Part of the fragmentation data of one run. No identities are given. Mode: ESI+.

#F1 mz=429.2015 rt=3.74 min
#, mz, int
1, 415.253, 1000
2, 133.086, 213
3, 177.113, 137
4, 371.227, 123
5, 221.136, 86
6, 327.192, 66
7, 416.251, 51
8, 265.165, 49
9, 309.187, 41
10, 219.143, 37

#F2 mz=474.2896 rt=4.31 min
#, mz, int
1, 457.264, 1000
2, 457.764, 324
3, 243.118, 114
4, 468.258, 113
5, 371.233, 108
6, 199.094, 107
7, 465.781, 103
8, 458.266, 102
9, 466.275, 84
10, 272.158, 80
11, 195.119, 79
12, 458.772, 75
13, 133.085, 61
14, 404.733, 57
15, 287.150, 54

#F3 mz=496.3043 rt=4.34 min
#, mz, int
1, 479.277, 1000
2, 479.778, 569
3, 487.789, 309
4, 488.296, 284
5, 480.282, 203
6, 457.272, 138
7, 488.792, 129
8, 283.178, 125
9, 480.788, 119
10, 133.082, 117
11, 435.249, 102
12, 272.156, 98
13, 243.122, 98
14, 199.092, 82
15, 131.069, 75
16, 457.757, 74
17, 111.041, 72
18, 413.243, 70
19, 490.267, 70
20, 217.104, 68
21, 177.114, 67
22, 426.241, 63
23, 349.188, 62
24, 316.177, 61
25, 375.200, 59
26, 221.144, 55
27, 195.122, 54
28, 481.258, 53

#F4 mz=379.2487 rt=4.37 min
#, mz, int
1, 362.220, 1000
2, 177.112, 607
3, 221.138, 404
4, 362.719, 332
5, 199.125, 279
6, 133.086, 277
7, 243.150, 177
8, 155.098, 171
9, 363.224, 170
10, 265.162, 150
11, 370.732, 111
12, 340.209, 97
13, 102.067, 72
14, 124.079, 70
15, 318.197, 70
16, 327.194, 64
17, 222.140, 63
18, 309.194, 60
19, 146.096, 49
20, 232.122, 49
21, 353.219, 49
22, 373.212, 47
23, 266.160, 46
24, 360.200, 46
25, 371.228, 46
26, 166.085, 45
27, 178.117, 45
28, 175.096, 43

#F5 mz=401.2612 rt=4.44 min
#, mz, int
1, 384.236, 1000
2, 392.746, 604
3, 133.085, 555
4, 177.111, 549
5, 221.137, 342
6, 384.735, 332
7, 199.122, 303
8, 340.211, 161
9, 243.149, 158
10, 393.249, 157
11, 102.065, 137
12, 385.237, 132
13, 155.098, 129
14, 265.160, 100
15, 309.189, 88
16, 362.223, 83
17, 395.228, 83
18, 230.149, 73
19, 287.183, 71
20, 166.091, 70
21, 168.105, 68
22, 200.121, 66
23, 134.087, 61
24, 210.108, 60
25, 327.206, 52
26, 397.240, 52
27, 310.184, 50
28, 195.122, 50

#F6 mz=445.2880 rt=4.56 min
#, mz, int
1, 436.774, 1000
2, 428.260, 818
3, 221.136, 531
4, 428.761, 455
5, 177.112, 436
6, 133.085, 416
7, 437.273, 395
8, 243.152, 276
9, 265.162, 237
10, 429.263, 229
11, 199.124, 226
12, 437.778, 169
13, 406.249, 125
14, 155.096, 122
15, 146.093, 119
16, 439.254, 105
17, 353.219, 100
18, 445.282, 90
19, 102.066, 87
20, 309.188, 84
21, 124.080, 81
22, 178.116, 79
23, 230.151, 79
24, 439.763, 71
25, 134.088, 70
26, 219.117, 69
27, 175.096, 69
28, 438.276, 68

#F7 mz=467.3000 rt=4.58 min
#, mz, int
1, 458.785, 1000
2, 450.276, 806
3, 133.086, 466
4, 450.776, 463
5, 459.290, 454
6, 177.111, 359
7, 459.792, 328
8, 243.150, 256
9, 221.138, 233
10, 451.277, 231
11, 265.165, 225
12, 102.065, 141
13, 199.124, 137
14, 461.770, 116
15, 461.271, 110
16, 222.143, 102
17, 124.079, 101
18, 428.265, 95
19, 195.119, 91
20, 353.219, 89
21, 456.771, 86
22, 295.686, 86
23, 146.093, 85
24, 467.296, 79
25, 134.087, 79
26, 287.180, 74
27, 317.699, 68
28, 406.747, 67

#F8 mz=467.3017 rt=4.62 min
#, mz, int
1, 458.786, 1000
2, 450.275, 810
3, 459.289, 628
4, 133.086, 575
5, 221.138, 424
6, 177.111, 342
7, 450.777, 317
8, 265.163, 236
9, 199.124, 225
10, 102.067, 218
11, 243.151, 169
12, 309.191, 138
13, 459.787, 122
14, 155.100, 117
15, 124.078, 112
16, 451.273, 111
17, 295.692, 104
18, 461.266, 91
19, 175.096, 85
20, 406.246, 82
21, 428.766, 78
22, 460.797, 77
23, 467.296, 75
24, 134.085, 74
25, 287.175, 73
26, 266.165, 64
27, 230.156, 60
28, 353.219, 56

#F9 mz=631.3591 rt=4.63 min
#, mz, int
1, 619.871, 1000
2, 620.370, 715
3, 628.382, 482
4, 620.871, 421
5, 133.086, 409
6, 628.882, 383
7, 611.358, 318
8, 629.386, 285
9, 611.851, 228
10, 622.349, 215
11, 239.147, 166
12, 631.360, 153
13, 177.113, 150
14, 612.357, 122
15, 622.851, 116
16, 621.371, 109
17, 283.176, 94
18, 199.094, 80
19, 157.084, 77
20, 217.107, 74
21, 287.146, 74
22, 623.341, 73
23, 331.172, 64
24, 375.196, 64
25, 621.878, 62
26, 368.722, 60
27, 597.858, 60
28, 195.124, 57

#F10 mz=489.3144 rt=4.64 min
#, mz, int
1, 480.800, 1000
2, 481.302, 617
3, 133.085, 427
4, 472.287, 426
5, 177.111, 320
6, 489.316, 306
7, 472.785, 293
8, 481.801, 208
9, 221.137, 188
10, 102.066, 167
11, 265.165, 152
12, 243.150, 129
13, 124.080, 95
14, 199.125, 92
15, 473.295, 84
16, 295.690, 74
17, 155.098, 68
18, 482.305, 68
19, 274.181, 58
20, 483.272, 57
21, 309.190, 52
22, 458.789, 47
23, 459.290, 39
24, 428.265, 39
25, 230.153, 38
26, 232.126, 37
27, 178.116, 36
28, 397.242, 36

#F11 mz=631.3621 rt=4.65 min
#, mz, int
1, 133.086, 1000
2, 619.870, 665
3, 620.372, 571
4, 620.875, 374
5, 611.352, 366
6, 628.385, 251
7, 611.857, 248
8, 177.112, 246
9, 195.120, 246
10, 629.385, 220
11, 628.889, 219
12, 612.355, 193
13, 113.056, 175
14, 283.174, 141
15, 622.348, 141
16, 631.354, 131
17, 155.068, 124
18, 111.043, 122
19, 375.197, 117
20, 331.172, 115
21, 99.043, 109
22, 199.093, 109
23, 621.372, 108
24, 239.150, 105
25, 243.121, 103
26, 622.849, 98
27, 221.134, 96
28, 437.232, 94

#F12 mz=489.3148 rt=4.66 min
#, mz, int
1, 480.801, 1000
2, 481.298, 624
3, 133.085, 495
4, 472.287, 472
5, 177.112, 412
6, 472.789, 405
7, 489.314, 383
8, 221.136, 275
9, 102.067, 240
10, 481.798, 228
11, 199.125, 226
12, 265.162, 199
13, 243.149, 155
14, 124.081, 92
15, 483.277, 90
16, 428.260, 87
17, 144.075, 81
18, 287.176, 78
19, 252.167, 77
20, 146.091, 75
21, 473.286, 74
22, 397.247, 69
23, 230.152, 66
24, 254.140, 62
25, 295.691, 61
26, 458.789, 61
27, 450.267, 59
28, 134.090, 52

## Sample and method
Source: Homo sapiens
Acquired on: maXis
Study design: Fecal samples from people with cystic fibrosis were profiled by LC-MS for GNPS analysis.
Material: feces
Clinical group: cystic fibrosis
Title: CF Fecal study
